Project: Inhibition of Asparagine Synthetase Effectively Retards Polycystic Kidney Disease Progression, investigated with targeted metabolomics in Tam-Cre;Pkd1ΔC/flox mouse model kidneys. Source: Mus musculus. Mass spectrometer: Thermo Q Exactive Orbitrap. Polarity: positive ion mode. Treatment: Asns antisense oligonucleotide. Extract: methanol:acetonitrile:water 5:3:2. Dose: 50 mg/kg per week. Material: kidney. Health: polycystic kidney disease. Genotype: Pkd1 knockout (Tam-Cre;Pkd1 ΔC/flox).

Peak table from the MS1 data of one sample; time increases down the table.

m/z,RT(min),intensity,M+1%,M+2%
135.079,2.29,9.8e4,-,-
602.448,2.29,7.1e4,-,-
836.594,2.29,7.0e4,-,-
499.314,2.30,1.5e5,99,-
637.765,2.30,1.1e5,58,-
623.424,2.30,1.0e5,-,-
610.401,2.30,7.4e4,-,-
639.417,2.30,6.8e4,94,-
501.792,2.30,1.4e5,-,-
593.739,2.30,1.1e5,-,-
558.421,2.30,1.1e5,-,-
428.373,2.30,9.8e4,-,-
255.232,2.30,9.6e4,-,-
571.429,2.30,9.0e4,-,-
114.066,2.30,7.4e4,-,-
100.040,2.31,2.8e5,-,-
517.353,2.31,1.8e5,-,-
121.064,2.31,1.1e5,-,-
608.415,2.31,1.0e5,73,-
387.272,2.31,1.0e5,-,-
936.569,2.31,1.0e5,-,-
519.831,2.31,8.2e4,-,-
95.061,2.31,3.3e5,-,-
495.340,2.31,2.4e5,49,-
497.818,2.31,1.5e5,-,-
892.542,2.31,1.2e5,-,-
278.610,2.31,1.1e5,-,-
432.199,2.31,1.1e5,-,-
99.014,2.31,1.0e5,-,-
810.522,2.31,9.8e4,-,-
514.395,2.31,9.6e4,-,-
68.049,2.31,6.9e4,-,-
110.071,2.32,1.4e6,-,-
101.071,2.32,9.4e5,-,-
128.118,2.32,8.4e5,-,-
122.071,2.32,4.6e5,-,-
129.066,2.32,2.3e5,-,-
103.087,2.32,1.6e5,-,-
142.098,2.32,1.1e5,-,-
470.369,2.32,1.1e5,-,-
108.056,2.32,6.7e4,-,-
473.327,2.32,3.8e5,70,-
475.805,2.32,3.5e5,43,-
704.516,2.32,2.3e5,47,-
848.516,2.32,2.0e5,47,-
766.495,2.32,2.0e5,-,-
271.227,2.32,1.1e5,-,-
596.653,2.32,9.2e4,-,-
771.450,2.32,9.0e4,-,-
586.885,2.32,8.0e4,-,-
619.904,2.32,7.7e4,-,-
709.471,2.32,7.7e4,-,-
634.416,2.33,1.0e6,34,8
526.293,2.33,8.7e5,-,-
678.442,2.33,7.0e5,40,-
722.469,2.33,4.5e5,41,-
453.792,2.33,4.3e5,63,-
660.489,2.33,4.0e5,29,-
884.594,2.33,3.1e5,54,-
209.154,2.33,3.1e5,-,-
804.489,2.33,2.7e5,-,-
727.424,2.33,2.0e5,36,-
451.314,2.33,1.9e5,54,-
524.275,2.33,1.5e5,-,-
621.419,2.33,1.3e5,-,-
426.343,2.33,1.3e5,-,-
382.316,2.33,1.3e5,-,-
665.445,2.33,1.0e5,-,-
585.646,2.33,9.0e4,-,-
90.008,2.33,8.8e4,-,-
579.064,2.33,6.8e4,124,-
431.298,2.33,6.8e4,-,-
91.505,2.33,6.8e4,-,-
590.390,2.33,9.9e5,32,-
840.568,2.33,5.8e5,46,-
616.463,2.33,3.5e5,35,-
639.372,2.33,3.2e5,49,-
760.463,2.33,2.7e5,48,-
683.398,2.33,2.6e5,46,-
845.523,2.33,1.9e5,-,-
243.135,2.33,1.3e5,-,-
200.093,2.33,1.0e5,-,-
575.878,2.33,7.0e4,-,-
564.388,2.33,6.8e4,-,-
546.364,2.34,1.3e6,29,6
502.338,2.34,1.2e6,23,-
370.259,2.34,1.4e5,-,-
338.290,2.34,1.4e5,-,-
375.214,2.34,1.2e5,-,-
343.246,2.34,1.2e5,-,-
745.165,2.34,9.4e4,-,-
759.840,2.34,8.8e4,100,-
321.263,2.34,8.5e4,-,-
574.640,2.34,8.1e4,-,-
486.343,2.34,7.4e4,-,-
796.542,2.34,1.2e6,42,11
463.267,2.34,1.1e6,26,-
507.293,2.34,8.5e5,28,-
458.311,2.34,7.6e5,27,-
551.319,2.34,5.7e5,31,-
419.240,2.34,5.2e5,-,-
267.172,2.34,4.9e5,-,-
595.345,2.34,4.3e5,35,-
801.497,2.34,4.2e5,46,-
414.285,2.34,4.1e5,33,-
572.437,2.34,3.0e5,39,-
286.310,2.34,2.3e5,-,-
716.437,2.34,1.8e5,-,-
527.296,2.34,1.6e5,-,-
299.219,2.34,1.4e5,-,-
577.392,2.34,9.3e4,-,-
730.490,2.34,9.3e4,117,-
747.152,2.34,9.2e4,-,-
289.154,2.34,6.8e4,-,-
757.471,2.34,9.4e5,42,-
372.347,2.34,4.9e5,24,-
452.373,2.34,4.4e5,32,-
235.169,2.34,3.4e5,-,-
528.411,2.34,3.1e5,25,-
672.411,2.34,1.6e5,-,-
300.290,2.34,1.6e5,-,-
533.366,2.34,9.9e4,-,-
718.135,2.34,7.6e4,-,-
729.419,2.35,1.8e5,-,-
628.385,2.35,1.4e5,-,-
717.466,2.35,1.1e5,117,-
745.500,2.35,1.1e5,-,-
549.416,2.35,7.7e4,-,-
713.445,2.35,1.4e6,37,-
200.201,2.35,2.5e5,-,-
78.722,2.35,2.3e5,-,-
484.384,2.35,2.3e5,25,-
204.138,2.35,1.1e5,-,-
702.791,2.35,1.0e5,152,-
162.104,2.36,4.5e5,-,-
701.139,2.36,1.7e5,113,-
688.116,2.36,1.5e5,98,-
715.814,2.36,1.3e5,138,-
440.358,2.36,5.2e5,29,-
239.664,2.36,4.6e5,43,-
73.830,2.36,4.4e5,-,-
198.185,2.36,3.7e5,21,-
417.345,2.36,3.7e5,30,-
685.393,2.36,3.3e5,-,-
379.305,2.36,2.7e5,-,-
445.314,2.36,2.5e5,-,-
365.136,2.36,2.1e5,-,-
424.363,2.36,2.0e5,-,-
686.463,2.36,1.3e5,141,-
478.322,2.37,1.1e6,33,7
68.938,2.37,5.9e5,-,-
380.337,2.37,4.2e5,24,-
641.366,2.37,4.1e5,43,-
603.411,2.37,2.2e5,-,-
69.049,2.37,2.0e5,-,-
648.468,2.37,1.9e5,58,-
69.488,2.37,1.7e5,-,-
671.788,2.37,1.6e5,161,-
673.439,2.37,1.5e5,116,-
703.460,2.37,8.6e4,-,-
335.279,2.37,1.4e6,16,-
308.280,2.37,8.8e5,17,-
291.253,2.37,6.9e5,23,-
597.340,2.37,4.8e5,30,-
604.442,2.37,3.2e5,40,-
559.384,2.37,2.6e5,36,-
205.017,2.37,1.6e5,-,-
336.311,2.37,1.5e5,-,-
644.758,2.37,1.2e5,-,-
414.358,2.37,8.5e4,-,-
313.235,2.38,1.4e6,16,-
123.079,2.38,1.1e6,-,-
163.098,2.38,9.2e5,-,-
378.321,2.38,1.9e5,-,-
657.113,2.38,1.8e5,101,-
82.053,2.38,1.7e5,-,-
445.120,2.38,1.5e5,-,-
602.426,2.38,1.5e5,-,-
334.295,2.38,1.4e5,-,-
658.765,2.38,1.3e5,111,-
87.092,2.38,1.1e6,-,-
101.035,2.38,9.0e5,-,-
126.103,2.38,9.0e5,-,-
97.076,2.38,8.7e5,-,-
111.092,2.38,7.6e5,-,-
560.416,2.38,5.3e5,27,-
122.071,2.38,5.1e5,-,-
95.061,2.38,5.0e5,-,-
112.087,2.38,4.9e5,-,-
553.314,2.38,4.6e5,31,-
515.358,2.38,3.6e5,-,-
136.087,2.38,3.4e5,-,-
149.082,2.38,3.0e5,-,-
98.071,2.38,2.9e5,-,-
76.039,2.38,2.5e5,-,-
96.068,2.38,2.5e5,-,-
96.056,2.38,2.1e5,-,-
100.040,2.38,1.9e5,-,-
108.068,2.38,1.8e5,-,-
121.064,2.38,1.6e5,-,-
138.066,2.38,1.6e5,-,-
72.044,2.38,1.5e5,-,-
125.107,2.38,1.5e5,-,-
117.066,2.38,1.4e5,-,-
160.112,2.38,1.3e5,-,-
149.095,2.38,1.0e5,-,-
86.097,2.38,9.1e4,-,-
421.233,2.38,7.9e5,22,-
471.332,2.38,4.0e5,36,-
70.065,2.38,2.0e5,-,-
644.089,2.38,1.5e5,92,-
615.073,2.38,1.4e5,-,-
84.056,2.38,9.5e4,-,-
659.434,2.38,8.0e4,-,-
645.741,2.38,7.3e4,81,-
180.990,2.38,6.9e4,-,-
415.261,2.38,6.8e4,-,-
472.363,2.39,1.1e6,27,-
516.390,2.39,7.6e5,25,-
426.321,2.39,6.1e5,29,-
470.348,2.39,4.7e5,-,-
509.288,2.39,4.4e5,27,-
514.374,2.39,3.1e5,-,-
221.154,2.39,2.3e5,-,-
642.437,2.39,1.8e5,97,-
467.102,2.39,9.6e4,-,-
383.279,2.39,1.2e6,23,-
428.337,2.39,9.9e5,28,-
427.305,2.39,6.6e5,28,-
465.261,2.39,4.0e5,-,-
613.087,2.39,2.3e5,81,-
627.762,2.39,2.2e5,106,-
200.201,2.39,1.7e5,-,-
271.154,2.39,1.1e5,-,-
812.672,2.39,6.9e4,-,-
100.510,2.39,6.8e4,-,-
384.311,2.40,4.2e5,-,-
382.295,2.40,3.1e5,-,-
227.128,2.40,2.6e5,-,-
600.063,2.40,2.0e5,79,-
598.411,2.40,2.0e5,77,-
614.738,2.40,1.6e5,31,-
377.209,2.40,1.5e5,-,-
629.413,2.40,1.3e5,133,-
111.522,2.40,1.3e5,-,-
163.991,2.40,8.5e4,-,-
583.735,2.40,2.2e5,78,-
288.199,2.40,1.2e5,-,-
615.407,2.40,1.0e5,-,-
661.410,2.40,9.4e4,-,-
90.008,2.40,8.1e4,-,-
533.366,2.40,7.4e4,-,-
585.387,2.41,1.7e5,89,-
587.039,2.41,7.6e4,127,-
641.876,2.41,7.3e4,-,-
279.159,2.41,8.7e5,18,-
149.023,2.41,3.1e5,-,-
135.079,2.41,1.8e5,-,-
120.056,2.41,1.5e5,-,-
639.398,2.41,1.0e5,-,-
554.385,2.41,8.1e4,153,-
584.404,2.41,7.9e4,-,-
489.340,2.41,7.1e4,-,-
398.363,2.42,2.2e5,28,-
617.385,2.42,1.8e5,-,-
569.060,2.42,1.4e5,105,-
570.712,2.42,1.4e5,72,-
539.709,2.42,1.3e5,52,-
556.036,2.42,1.3e5,73,-
619.862,2.42,1.1e5,99,-
385.347,2.42,7.6e4,-,-
258.243,2.42,1.2e5,-,-
595.873,2.42,1.1e5,63,-
502.348,2.42,8.6e4,-,-
597.849,2.42,8.6e4,81,-
177.164,2.43,4.1e5,-,-
195.174,2.43,2.4e5,-,-
541.361,2.43,1.2e5,-,-
525.034,2.43,7.0e4,-,-
573.358,2.43,1.5e5,76,-
575.836,2.43,8.3e4,-,-
648.432,2.43,7.9e4,-,-
778.536,2.43,7.0e4,-,-
554.325,2.43,1.0e5,-,-
478.293,2.43,6.7e4,-,-
87.092,2.44,9.8e5,-,-
371.277,2.44,1.5e5,-,-
530.288,2.44,1.4e5,40,-
604.406,2.44,1.3e5,-,-
366.321,2.44,1.3e5,-,-
551.345,2.44,1.1e5,63,-
286.338,2.44,9.5e4,-,-
658.474,2.44,8.5e4,-,-
531.810,2.44,7.7e4,-,-
565.335,2.44,7.0e4,-,-
560.380,2.45,1.8e5,-,-
712.495,2.45,7.0e4,81,-
502.293,2.46,1.0e6,32,5
570.421,2.46,1.6e5,-,-
516.353,2.46,1.5e5,-,-
371.101,2.46,9.9e4,-,-
521.309,2.46,9.1e4,-,-
575.376,2.46,7.4e4,-,-
524.275,2.46,1.2e5,31,-
283.263,2.46,8.0e4,-,-
278.610,2.46,7.3e4,-,-
908.552,2.46,7.0e4,-,-
526.395,2.47,1.8e5,-,-
472.327,2.47,1.4e5,30,-
531.350,2.47,1.2e5,-,-
477.282,2.47,1.2e5,-,-
722.505,2.47,1.0e5,49,-
380.301,2.47,6.8e4,-,-
109.101,2.47,6.8e4,-,-
482.369,2.47,1.5e5,-,-
487.324,2.47,1.5e5,-,-
327.251,2.47,1.1e5,-,-
864.526,2.47,8.1e4,-,-
428.300,2.47,1.2e5,-,-
678.474,2.47,1.1e5,-,-
433.256,2.47,7.8e4,-,-
683.474,2.47,7.2e4,72,-
425.215,2.48,6.6e5,28,-
443.298,2.48,2.2e5,-,-
315.174,2.48,1.5e5,-,-
438.342,2.48,1.3e5,-,-
99.055,2.48,1.4e6,-,-
399.272,2.48,2.7e5,-,-
634.453,2.48,1.6e5,35,-
394.316,2.48,1.5e5,-,-
440.385,2.48,1.0e5,-,-
355.245,2.49,2.5e5,-,-
115.050,2.49,2.1e5,-,-
639.447,2.49,8.5e4,80,-
350.290,2.49,6.8e4,-,-
126.103,2.49,6.9e5,-,-
590.426,2.49,2.3e5,33,-
595.382,2.49,6.8e4,-,-
98.512,2.50,1.4e6,-,-
617.434,2.50,7.4e4,90,-
546.400,2.50,2.5e5,30,-
551.356,2.50,8.5e4,41,-
111.522,2.50,7.2e4,-,-
637.494,2.51,2.6e5,46,-
502.374,2.51,2.3e5,33,-
507.329,2.51,1.8e5,25,-
659.476,2.51,1.1e5,51,-
595.421,2.51,9.4e4,-,-
586.453,2.51,7.8e4,-,-
463.303,2.51,2.2e5,25,-
458.348,2.51,2.2e5,41,-
542.426,2.51,1.2e5,-,-
190.135,2.52,4.0e5,14,-
419.277,2.52,1.8e5,31,-
163.112,2.52,8.1e4,-,-
573.408,2.52,7.5e4,73,-
414.321,2.52,1.3e5,-,-
498.400,2.52,1.1e5,-,-
553.873,2.52,7.2e4,-,-
375.251,2.52,6.9e4,-,-
454.374,2.53,1.4e5,-,-
529.382,2.53,1.5e5,-,-
459.329,2.53,1.0e5,-,-
298.347,2.54,1.1e6,19,-
748.528,2.54,6.3e5,-,-
828.552,2.54,5.4e5,-,-
850.251,2.54,3.2e5,-,-
415.303,2.54,2.1e5,-,-
410.348,2.54,1.7e5,-,-
507.369,2.54,1.5e5,63,-
214.216,2.54,1.1e5,-,-
853.250,2.54,1.1e5,-,-
492.363,2.54,6.6e4,-,-
371.277,2.54,1.5e5,-,-
463.131,2.54,1.1e5,-,-
509.847,2.54,1.1e5,-,-
445.120,2.54,8.2e4,-,-
366.321,2.55,1.5e5,-,-
182.985,2.55,7.1e5,5,-
136.087,2.55,4.5e5,-,-
327.251,2.55,2.2e5,-,-
485.356,2.55,1.4e5,66,-
200.093,2.55,1.3e5,-,-
487.833,2.55,1.3e5,-,-
124.051,2.55,1.1e5,-,-
189.113,2.55,1.0e5,-,-
147.067,2.55,8.3e4,-,-
111.522,2.55,7.9e4,-,-
104.107,2.55,7.6e4,-,-
368.425,2.55,7.4e4,-,-
851.252,2.56,3.1e5,64,-
829.555,2.56,2.5e5,-,-
322.295,2.56,1.5e5,-,-
855.207,2.56,1.2e5,64,51
723.541,2.56,1.2e5,36,-
305.269,2.56,9.5e4,-,-
796.584,2.56,8.8e4,-,-
463.343,2.56,2.0e5,52,-
465.820,2.56,1.2e5,56,-
441.330,2.57,1.4e5,44,-
